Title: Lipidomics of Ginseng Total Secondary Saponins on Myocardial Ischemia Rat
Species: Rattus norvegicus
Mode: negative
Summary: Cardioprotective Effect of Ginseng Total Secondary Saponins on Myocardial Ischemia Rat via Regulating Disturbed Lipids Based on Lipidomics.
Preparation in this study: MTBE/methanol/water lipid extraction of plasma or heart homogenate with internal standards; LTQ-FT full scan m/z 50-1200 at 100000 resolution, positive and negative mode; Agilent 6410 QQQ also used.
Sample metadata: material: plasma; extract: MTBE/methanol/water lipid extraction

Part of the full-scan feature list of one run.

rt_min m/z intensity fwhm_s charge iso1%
9.13 568.109 4.6e3 9 - -
9.13 567.869 4.2e3 9 - -
9.13 567.669 4.1e3 10 3 74
9.13 567.863 3.9e3 9 - -
9.13 1092.869 3.6e3 8 - -
9.13 568.723 3.4e3 12 3 104
9.13 568.745 3.4e3 11 2 113
9.17 559.337 1.2e4 8 - -
9.17 653.327 3.8e3 7 - -
9.17 653.302 3.7e3 4 - -
9.18 800.582 6.8e3 5 - -
9.18 791.490 6.7e3 9 - -
9.18 620.324 6.5e3 12 - -
9.18 607.373 5.4e3 19 - -
9.20 1071.662 6.3e3 4 - -
9.20 566.347 3.2e3 6 - -
9.23 772.324 3.4e3 5 - -
9.25 766.308 4.0e3 5 - -
9.25 627.409 3.9e3 10 - -
9.27 644.394 3.7e3 4 - -
9.29 1117.745 1.1e4 6 1 55
9.29 611.368 7.3e3 5 - -
9.29 584.349 7.0e3 7 - -
9.39 694.430 4.1e3 11 - -
9.43 582.333 1.5e3 14 - -
9.45 554.375 7.0e3 5 - -
9.45 599.368 6.4e3 7 1 38
9.45 622.371 5.9e3 7 - -
9.45 572.350 4.5e3 4 - -
9.45 718.352 3.8e3 5 - -
9.49 507.443 8.2e3 4 - -
9.49 776.414 5.3e3 4 - -
9.49 828.555 4.9e3 12 - -
9.49 588.331 3.0e3 19 - -
9.49 666.400 2.3e3 9 - -
9.49 541.335 2.2e3 20 - -
9.49 566.347 1.9e3 15 - -
9.49 805.410 1.1e3 5 - -
9.50 473.313 2.6e3 8 - -
9.52 582.424 1.0e3 12 - -
